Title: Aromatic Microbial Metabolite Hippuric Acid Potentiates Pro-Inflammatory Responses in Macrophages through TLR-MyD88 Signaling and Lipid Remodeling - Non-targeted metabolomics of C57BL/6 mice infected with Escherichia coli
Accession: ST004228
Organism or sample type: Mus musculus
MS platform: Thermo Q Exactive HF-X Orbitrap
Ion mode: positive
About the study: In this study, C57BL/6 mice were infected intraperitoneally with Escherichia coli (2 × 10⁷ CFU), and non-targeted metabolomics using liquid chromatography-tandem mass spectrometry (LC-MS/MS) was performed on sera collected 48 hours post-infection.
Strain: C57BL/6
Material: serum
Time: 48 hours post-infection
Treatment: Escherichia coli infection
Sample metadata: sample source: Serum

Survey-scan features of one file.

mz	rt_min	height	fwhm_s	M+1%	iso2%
127.019	8.62	1.7e6	11	-	-
393.078	8.62	1.2e6	9	-	-
518.094	8.62	6.2e5	11	-	-
697.102	8.62	4.6e5	11	-	-
62.758	8.62	4.2e5	9	-	-
109.076	8.62	3.4e5	17	-	-
362.084	8.64	4.9e6	8	-	-
64.527	8.64	3.7e6	9	-	-
64.527	8.64	2.6e6	9	-	-
184.074	8.64	2.1e6	9	-	-
361.088	8.64	1.3e6	9	-	-
259.108	8.64	1.2e6	7	-	-
446.160	8.64	1.2e6	8	-	-
284.107	8.64	9.1e5	9	-	-
280.093	8.64	6.0e5	9	-	-
174.077	8.64	5.7e5	11	-	-
155.071	8.64	4.6e5	20	-	-
378.048	8.64	3.8e5	8	-	-
174.088	8.66	3.3e6	10	-	-
233.114	8.66	1.3e6	8	-	-
125.000	8.66	8.1e5	7	-	-
440.062	8.66	3.0e5	6	-	-
64.778	8.66	2.8e5	6	-	-
283.111	8.66	2.8e5	7	-	-
144.048	8.66	2.7e5	6	-	-
258.117	8.68	2.3e6	9	-	-
248.113	8.68	1.5e6	8	-	-
336.088	8.68	1.5e6	8	-	-
98.984	8.68	7.9e5	10	-	-
258.144	8.68	7.3e5	9	-	-
64.777	8.68	3.2e5	8	-	-
122.097	8.68	3.1e5	18	-	-
63.091	8.70	6.2e6	16	-	-
219.134	8.70	1.9e6	9	-	-
229.089	8.70	1.2e6	7	-	-
60.081	8.70	9.2e5	15	-	-
688.589	8.70	5.4e5	4	-	-
174.051	8.70	4.5e5	4	-	-
549.241	8.70	3.4e5	7	-	-
144.066	8.72	3.2e6	10	-	-
57.524	8.72	2.4e6	10	-	-
441.184	8.72	1.8e6	15	-	-
231.096	8.72	1.6e6	9	-	-
204.087	8.73	3.7e6	9	-	-
57.523	8.73	3.0e6	10	-	-
199.201	8.73	2.3e6	9	-	-
206.049	8.73	2.3e6	10	-	-
231.093	8.73	2.2e6	10	-	-
459.185	8.75	4.6e6	9	24	-
230.090	8.75	2.1e6	10	-	-
355.111	8.75	1.7e6	13	-	-
72.055	8.77	1.8e6	9	-	-
232.103	8.77	1.3e6	10	-	-
87.056	8.77	8.6e5	17	-	-
215.070	8.79	2.8e6	11	-	-
91.054	8.79	1.5e6	9	-	-
233.095	8.79	9.9e5	18	-	-
132.521	8.83	2.3e6	11	-	-
131.635	8.83	2.2e6	10	-	-
57.045	8.83	1.1e6	11	-	-
87.079	8.85	3.8e6	12	-	-
252.078	8.85	2.6e6	8	-	-
115.051	8.85	2.5e6	12	-	-
343.165	8.87	3.6e6	15	-	-
94.062	8.87	2.7e6	17	-	-
264.144	8.87	1.4e6	9	-	-
276.123	8.88	1.2e6	6	-	-
132.519	8.90	5.1e6	15	-	-
131.637	8.90	4.9e6	13	-	-
72.056	8.90	2.3e6	8	-	-
203.053	8.90	1.3e6	9	-	-
174.088	8.90	7.1e5	10	-	-
261.145	8.92	5.4e6	10	-	-
148.004	8.92	8.7e5	6	-	-
217.130	8.96	5.0e6	8	-	-
110.027	8.96	4.8e6	8	-	-
132.095	8.96	1.0e6	3	-	-
212.150	8.96	8.3e5	55	-	-
189.124	8.98	4.1e6	8	-	-
59.061	8.98	3.3e6	10	-	-
83.061	8.98	1.4e6	20	-	-
219.098	8.98	5.6e5	7	-	-
101.071	9.00	3.4e6	3	-	-
147.061	9.00	1.0e6	12	-	-
288.075	9.00	7.2e5	8	-	-
239.149	9.00	6.1e5	145	-	-
193.998	9.00	4.0e5	6	-	-
348.091	9.02	2.5e6	10	-	-
120.066	9.02	2.1e6	13	-	-
147.090	9.02	2.1e6	8	-	-
102.128	9.02	5.6e5	105	-	-
74.060	9.02	3.9e5	6	-	-
290.088	9.03	3.6e6	9	-	-
308.098	9.03	1.9e6	9	-	-
173.081	9.03	1.1e6	37	-	-
130.062	9.03	7.7e5	13	-	-
304.249	9.03	5.2e5	38	-	-
146.559	9.03	5.2e5	7	-	-
115.095	9.03	4.1e5	7	-	-
246.061	9.03	3.5e5	8	-	-
130.060	9.05	7.1e5	6	-	-
276.120	9.05	6.9e5	9	-	-
225.054	9.05	6.0e5	15	-	-
216.064	9.05	3.0e5	7	-	-
269.115	9.07	3.9e6	9	28	-
472.178	9.07	1.1e6	8	-	-
213.095	9.07	6.6e5	9	-	-
391.285	9.07	4.9e5	158	-	-
130.058	9.07	4.7e5	15	-	-
130.032	9.07	3.5e5	9	-	-
244.023	9.07	3.4e5	7	-	-
56.050	9.07	3.3e5	6	-	-
131.163	9.07	3.0e5	6	-	-
172.061	9.09	1.1e6	11	-	-
163.133	9.09	5.3e5	16	-	-
349.066	9.09	4.9e5	7	-	-
125.071	9.09	4.9e5	19	-	-
107.061	9.09	3.4e5	11	-	-
91.055	9.11	1.5e6	24	-	-
85.029	9.11	1.3e6	12	-	-
147.597	9.11	9.6e5	13	-	-
146.560	9.11	9.4e5	10	-	-
327.009	9.11	8.0e5	19	-	-
56.050	9.11	8.0e5	8	-	-
112.040	9.11	7.4e5	10	-	-
315.128	9.11	6.9e5	8	-	-
130.483	9.11	3.5e5	12	-	-
161.097	9.11	3.4e5	23	-	-
59.037	9.11	3.2e5	8	-	-
129.620	9.11	2.9e5	13	-	-
293.146	9.13	6.5e6	9	11	-
358.165	9.13	2.3e6	8	-	-
80.050	9.13	1.6e6	15	-	-
82.065	9.13	7.6e5	8	-	-
536.167	9.13	5.2e5	23	-	-
249.186	9.13	4.0e5	81	-	-
146.093	9.15	5.6e6	9	8	-
286.151	9.15	2.1e6	10	-	-
130.059	9.15	1.0e6	6	-	-
185.033	9.15	9.6e5	8	-	-
175.108	9.15	8.6e5	11	-	-
130.042	9.15	7.7e5	10	-	-
191.041	9.15	6.5e5	8	-	-
336.141	9.15	5.5e5	9	-	-
256.176	9.15	4.5e5	12	-	-
205.086	9.15	3.4e5	12	-	-
155.071	9.15	3.3e5	25	-	-
300.202	9.15	3.0e5	12	-	-
130.054	9.16	3.7e6	8	-	-
147.064	9.16	3.5e6	8	-	-
147.085	9.16	1.7e6	11	-	-
130.054	9.16	1.7e6	8	-	-
662.308	9.16	1.6e6	10	75	-
329.006	9.16	5.4e5	151	-	-
131.047	9.18	3.1e6	12	-	-
198.113	9.18	8.4e5	20	-	-
147.085	9.18	7.4e5	7	-	-
127.087	9.18	5.8e5	15	-	-
173.093	9.18	5.7e5	8	-	-
196.081	9.18	5.1e5	56	-	-
89.055	9.18	3.9e5	11	-	-
132.073	9.18	2.8e5	9	-	-
154.075	9.20	3.7e6	9	-	-
190.119	9.20	3.2e6	10	-	-
85.042	9.20	1.7e6	11	-	-
323.146	9.20	7.8e5	11	-	-
103.052	9.20	4.4e5	9	-	-
204.087	9.20	3.7e5	8	-	-
283.176	9.20	3.3e5	15	-	-
123.117	9.20	3.3e5	20	-	-
153.078	9.22	6.2e6	11	-	-
157.061	9.22	4.9e6	8	6	-
180.102	9.22	1.9e6	16	-	-
175.067	9.22	1.3e6	3	-	-
177.076	9.22	1.1e6	8	-	-
256.093	9.22	8.4e5	9	-	-
159.158	9.22	6.4e5	24	-	-
88.058	9.22	6.3e5	11	-	-
135.067	9.22	5.9e5	11	-	-
225.132	9.22	4.2e5	138	-	-
175.090	9.22	4.0e5	7	-	-
222.113	9.22	3.9e5	136	-	-
229.144	9.22	3.3e5	15	-	-
171.150	9.22	3.0e5	10	-	-
249.109	9.24	1.5e6	10	-	-
175.076	9.24	1.1e6	8	-	-
112.087	9.24	5.6e5	113	-	-
111.056	9.24	5.4e5	42	-	-
386.160	9.24	5.4e5	6	-	-
136.064	9.24	4.9e5	3	-	-
148.065	9.24	4.8e5	9	-	-
131.163	9.24	2.8e5	18	-	-
86.060	9.26	1.8e6	23	-	-
87.044	9.26	1.2e6	9	-	-
175.077	9.26	1.1e6	8	-	-
301.143	9.26	4.4e5	7	-	-
72.045	9.28	6.7e5	8	-	-
120.045	9.28	5.1e5	8	-	-
177.062	9.28	4.7e5	9	-	-
266.124	9.28	4.1e5	11	-	-
300.063	9.28	3.7e5	11	-	-
119.086	9.28	3.0e5	227	-	-
191.111	9.28	2.9e5	54	-	-
149.058	9.30	6.7e6	5	-	-
158.154	9.30	5.8e6	15	-	-
205.054	9.30	1.7e6	8	-	-
91.055	9.30	1.6e6	7	-	-
306.130	9.30	1.4e6	9	16	-
245.114	9.30	1.0e6	9	-	-
267.098	9.30	6.6e5	10	-	-
278.124	9.30	3.6e5	8	-	-
88.076	9.32	4.6e6	5	-	-
116.071	9.32	3.6e6	3	12	5
176.056	9.32	3.5e6	3	-	-
262.039	9.32	1.7e6	11	9	-
207.087	9.32	6.3e5	8	-	-
177.124	9.32	5.5e5	16	-	-
193.134	9.33	4.6e5	164	-	-
107.050	9.33	3.6e5	16	-	-
148.097	9.33	3.1e5	19	-	-
59.061	9.35	4.2e6	23	4	-
190.108	9.35	2.6e6	376	-	-
74.097	9.35	1.3e6	62	-	-
310.114	9.35	1.3e6	10	13	-
189.088	9.35	1.1e6	8	-	-
162.072	9.35	8.9e5	7	-	-
162.113	9.35	5.5e5	5	-	-
88.040	9.35	5.0e5	21	-	-
616.178	9.35	4.2e5	62	-	-
206.056	9.35	3.9e5	14	-	-
215.095	9.35	3.9e5	43	-	-
186.106	9.35	3.8e5	18	-	-
268.086	9.37	2.5e6	9	10	-
164.081	9.37	1.3e6	8	-	-
212.090	9.37	9.8e5	14	-	-
292.103	9.37	6.9e5	8	-	-
163.076	9.37	3.6e5	257	-	-
189.076	9.37	3.4e5	9	-	-
133.086	9.37	2.9e5	65	-	-
222.098	9.37	2.9e5	8	-	-
230.187	9.39	7.9e5	11	-	-
163.074	9.39	6.8e5	8	-	-
256.166	9.39	3.5e5	56	-	-
315.159	9.39	3.3e5	23	-	-
250.075	9.39	3.2e5	10	-	-
125.000	9.39	2.8e5	14	-	-
114.092	9.41	6.2e6	16	-	-
216.064	9.41	3.6e6	9	7	-
262.051	9.41	2.2e6	16	-	-
184.059	9.41	2.1e6	10	-	-
409.155	9.41	1.5e6	9	21	-
53.023	9.41	1.2e6	44	-	-
241.155	9.41	7.1e5	423	-	-
419.316	9.41	5.8e5	169	-	-
373.165	9.41	5.5e5	9	-	-
184.079	9.41	5.3e5	7	-	-
238.046	9.41	5.1e5	10	-	-
185.185	9.41	4.4e5	11	-	-
283.122	9.41	3.8e5	7	-	-
208.064	9.41	3.0e5	9	-	-
242.078	9.41	2.8e5	10	-	-
616.153	9.41	2.8e5	7	-	-
330.170	9.41	2.7e5	221	-	-
285.120	9.43	4.3e6	8	11	-
618.148	9.43	3.4e6	9	26	7
195.123	9.43	2.3e6	45	-	-
156.077	9.43	2.3e6	9	8	-
110.072	9.43	1.4e6	9	-	-
565.236	9.43	1.1e6	10	35	-
195.088	9.43	7.2e5	152	-	-
205.119	9.43	3.9e5	47	-	-
162.093	9.43	3.6e5	11	-	-
239.107	9.43	3.2e5	17	-	-
247.093	9.45	9.9e5	8	-	-
230.087	9.45	5.9e5	12	-	-
152.049	9.45	5.1e5	9	-	-
457.170	9.47	5.8e6	10	20	9
117.066	9.47	5.3e5	12	-	-
175.108	9.47	4.9e5	11	-	-
547.582	9.47	3.9e5	10	-	-
114.061	9.47	3.7e5	11	-	-
159.077	9.48	5.0e6	3	-	-
79.043	9.48	2.1e6	8	-	-
106.050	9.48	1.9e6	8	-	-
168.044	9.48	1.6e6	10	-	-
202.072	9.48	7.1e5	9	-	-
210.088	9.48	4.4e5	10	-	-
149.060	9.48	4.1e5	18	-	-
365.106	9.48	2.8e5	34	-	-
252.073	9.50	1.4e6	8	-	-
63.049	9.50	4.5e5	9	-	-
92.047	9.50	4.4e5	8	-	-
176.129	9.50	3.0e5	15	-	-
226.039	9.52	2.8e6	8	-	-
208.028	9.52	9.6e5	8	-	-
238.093	9.52	7.4e5	8	-	-
198.038	9.52	4.9e5	17	-	-
333.141	9.52	4.7e5	8	-	-
235.093	9.52	4.2e5	9	-	-
319.120	9.52	2.9e5	16	-	-
232.130	9.52	2.8e5	10	-	-
163.061	9.54	2.0e6	9	-	-
185.043	9.54	1.8e6	8	-	-
158.045	9.54	1.5e6	18	-	-
180.087	9.54	1.1e6	14	-	-
356.135	9.54	7.6e5	9	-	-
195.003	9.54	7.1e5	10	-	-
99.044	9.54	5.5e5	10	-	-
127.039	9.54	5.4e5	8	-	-
248.021	9.54	4.7e5	9	-	-
164.092	9.54	4.7e5	9	-	-
248.054	9.54	4.7e5	7	-	-
178.071	9.54	4.0e5	8	-	-
134.045	9.56	6.3e6	12	4	-
176.056	9.56	4.8e6	7	-	-
135.102	9.56	3.8e6	21	-	-
138.059	9.56	3.1e6	13	-	-
139.056	9.56	1.6e6	12	-	-
135.042	9.56	1.2e6	11	-	-
132.102	9.56	3.7e5	116	-	-
119.059	9.56	3.6e5	9	-	-
547.917	9.56	3.2e5	10	-	-
173.022	9.58	4.5e6	8	-	-
85.029	9.58	3.3e6	9	-	-
231.098	9.58	1.2e6	9	-	-
159.072	9.58	5.0e5	8	-	-
250.999	9.58	4.8e5	8	-	-
186.077	9.58	3.5e5	11	-	-
360.151	9.58	3.4e5	22	-	-
172.134	9.60	2.4e6	69	-	-
115.087	9.60	1.7e6	11	8	-
70.065	9.60	1.2e6	6	-	-
133.098	9.60	1.1e6	11	-	-
159.081	9.60	8.4e5	11	-	-
159.080	9.60	6.3e5	10	-	-
106.087	9.60	5.0e5	18	-	-
212.103	9.60	4.1e5	39	-	-
158.093	9.60	3.7e5	12	-	-
205.082	9.62	4.6e6	7	8	-
114.055	9.62	2.0e6	11	-	-
276.120	9.62	1.3e6	12	10	-
214.059	9.62	3.5e5	7	-	-
228.196	9.62	3.4e5	389	-	-
489.115	9.62	3.1e5	9	-	-
176.785	9.62	2.8e5	10	-	-
198.085	9.63	4.5e6	8	7	-
351.199	9.63	2.0e6	7	16	-
309.130	9.63	1.2e6	12	16	-
358.107	9.63	7.2e5	13	-	-
160.074	9.63	6.6e5	10	-	-
387.191	9.63	3.9e5	9	-	-
130.098	9.63	3.5e5	10	-	-
151.097	9.65	3.1e6	38	-	-
177.101	9.65	3.0e6	10	7	-
178.108	9.65	1.9e6	10	-	-
176.085	9.65	7.5e5	8	-	-
176.097	9.65	6.7e5	12	-	-
101.024	9.65	5.9e5	9	-	-
141.066	9.65	5.1e5	11	-	-
176.117	9.65	4.4e5	9	-	-
142.050	9.65	3.4e5	11	-	-
308.098	9.65	3.3e5	10	-	-
332.193	9.65	2.9e5	7	-	-
262.140	9.65	2.8e5	9	-	-
59.061	9.67	4.1e6	9	-	-
176.100	9.67	2.0e6	4	-	-
332.157	9.67	1.0e6	9	-	-
159.074	9.67	7.6e5	7	-	-
190.050	9.67	5.7e5	114	-	-
126.055	9.67	5.5e5	142	-	-
280.163	9.67	5.0e5	239	-	-
290.088	9.67	4.9e5	13	-	-
200.104	9.67	4.4e5	11	-	-
176.091	9.67	3.7e5	7	-	-
331.112	9.67	3.5e5	10	-	-
136.061	9.67	3.1e5	8	-	-
159.061	9.67	3.0e5	9	-	-
244.082	9.69	1.4e6	9	11	-
119.050	9.69	3.2e5	9	-	-
91.055	9.71	2.9e6	79	9	-
176.109	9.71	9.7e5	15	9	-
251.047	9.71	3.7e5	157	-	-
176.112	9.71	3.1e5	9	-	-
176.124	9.71	3.1e5	7	-	-
255.065	9.73	4.4e6	8	8	5
188.032	9.73	1.1e6	8	-	-
277.047	9.73	4.5e5	9	-	-
177.064	9.73	3.6e5	8	-	-
270.965	9.73	2.8e5	11	-	-
171.113	9.75	6.6e6	8	-	-
118.087	9.75	6.2e6	20	-	-
59.061	9.75	4.6e6	8	-	-
98.985	9.75	3.7e6	11	-	-
171.006	9.75	1.9e6	9	-	-
280.049	9.75	8.8e5	12	-	-
140.011	9.75	5.4e5	9	-	-
248.983	9.75	4.3e5	9	-	-
134.082	9.77	8.1e5	10	-	-
192.988	9.77	5.8e5	10	-	-
260.053	9.77	3.6e5	9	-	-
